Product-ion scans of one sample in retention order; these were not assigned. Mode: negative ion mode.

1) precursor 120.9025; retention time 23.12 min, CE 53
pk 89.110 100; pk 59.904 100; pk 50.915 70

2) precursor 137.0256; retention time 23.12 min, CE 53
pk 93.036 100; pk 82.753 18; pk 53.925 19

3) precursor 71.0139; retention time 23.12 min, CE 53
pk 71.014 100; pk 67.260 84

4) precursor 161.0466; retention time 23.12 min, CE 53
pk 152.107 93; pk 120.097 100; pk 94.150 90; pk 82.736 87; pk 54.520 72; pk 54.235 81

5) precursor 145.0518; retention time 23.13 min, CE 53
pk 103.285 100; pk 98.244 100; pk 93.350 91; pk 74.949 89; pk 58.902 85

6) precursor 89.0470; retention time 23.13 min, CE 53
pk 87.009 64; pk 71.014 100

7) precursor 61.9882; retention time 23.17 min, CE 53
pk 61.988 100

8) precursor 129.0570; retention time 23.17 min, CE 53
pk 84.944 100; pk 75.688 29; pk 74.042 35; pk 59.275 25; pk 54.974 25

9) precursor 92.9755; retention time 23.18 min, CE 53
pk 71.654 80; pk 64.954 100; pk 59.740 87; pk 58.679 73; pk 56.299 81

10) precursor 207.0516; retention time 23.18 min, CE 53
pk 174.044 89; pk 167.894 100; pk 159.877 92; pk 91.976 96

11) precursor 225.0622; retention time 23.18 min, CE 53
pk 156.592 90; pk 128.375 100; pk 111.706 74; pk 100.503 80; pk 91.974 70; pk 84.008 69; pk 63.734 69; pk 55.128 76

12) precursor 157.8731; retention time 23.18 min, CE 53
pk 157.874 36; pk 154.480 19; pk 79.193 19; pk 57.975 100; pk 51.030 16

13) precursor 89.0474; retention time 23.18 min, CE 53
pk 87.009 74; pk 72.993 24; pk 71.014 100

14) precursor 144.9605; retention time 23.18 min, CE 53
pk 118.680 84; pk 116.655 100; pk 60.786 82; pk 54.014 62; pk 53.153 58; pk 50.013 68

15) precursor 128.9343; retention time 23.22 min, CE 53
pk 125.272 44; pk 94.214 39; pk 84.944 100; pk 84.419 38; pk 58.933 30; pk 56.761 31; pk 55.528 30; pk 51.382 29

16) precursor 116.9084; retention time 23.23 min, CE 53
pk 99.927 100; pk 73.030 35; pk 71.050 35

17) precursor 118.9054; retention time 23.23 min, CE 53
pk 104.332 85; pk 99.913 100; pk 81.746 93; pk 80.324 83; pk 67.144 82; pk 59.014 91

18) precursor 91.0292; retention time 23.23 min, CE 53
pk 91.030 100; pk 72.899 33; pk 71.531 33; pk 70.944 32; pk 65.757 33; pk 62.447 32; pk 55.388 35; pk 53.634 25

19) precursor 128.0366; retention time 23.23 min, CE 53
pk 128.036 100; pk 123.790 66; pk 112.121 84; pk 84.306 64; pk 51.386 55

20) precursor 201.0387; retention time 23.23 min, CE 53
pk 142.556 19; pk 127.963 19; pk 91.976 23; pk 89.025 100; pk 62.727 15

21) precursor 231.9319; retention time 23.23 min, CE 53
pk 125.341 87; pk 91.575 100; pk 83.141 85; pk 53.055 93

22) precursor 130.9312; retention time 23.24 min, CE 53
pk 109.436 62; pk 94.889 69; pk 85.067 100; pk 72.620 53; pk 63.299 61; pk 55.433 49

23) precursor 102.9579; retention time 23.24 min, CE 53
pk 73.029 63; pk 59.014 100; pk 57.034 52; pk 51.027 26

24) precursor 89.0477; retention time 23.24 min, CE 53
pk 87.009 62; pk 71.014 100

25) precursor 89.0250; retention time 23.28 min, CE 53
pk 89.025 100; pk 87.009 2; pk 71.014 2

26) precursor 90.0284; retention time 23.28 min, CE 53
pk 90.028 100; pk 51.690 4; pk 51.327 3

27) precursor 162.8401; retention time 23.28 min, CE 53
pk 162.840 100; pk 121.766 10; pk 98.634 11; pk 97.064 10; pk 85.244 12; pk 80.445 12; pk 61.046 8; pk 56.477 8

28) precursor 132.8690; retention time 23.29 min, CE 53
pk 132.869 100; pk 108.308 9; pk 82.388 9; pk 60.257 8; pk 60.132 7; pk 52.132 8

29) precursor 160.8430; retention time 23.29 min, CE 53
pk 160.843 100; pk 96.965 12; pk 96.103 10; pk 91.973 11

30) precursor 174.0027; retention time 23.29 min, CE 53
pk 100.680 4; pk 84.422 5; pk 77.982 5; pk 61.988 100; pk 59.656 5; pk 59.425 4; pk 54.765 4

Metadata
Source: Rattus norvegicus
MS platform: Thermo Q Exactive Orbitrap
Treatment: fluoxetine
Health: control (group housed)
Dose: 15 mg/kg/day
Time: 3 weeks treatment
Material: serum
Sample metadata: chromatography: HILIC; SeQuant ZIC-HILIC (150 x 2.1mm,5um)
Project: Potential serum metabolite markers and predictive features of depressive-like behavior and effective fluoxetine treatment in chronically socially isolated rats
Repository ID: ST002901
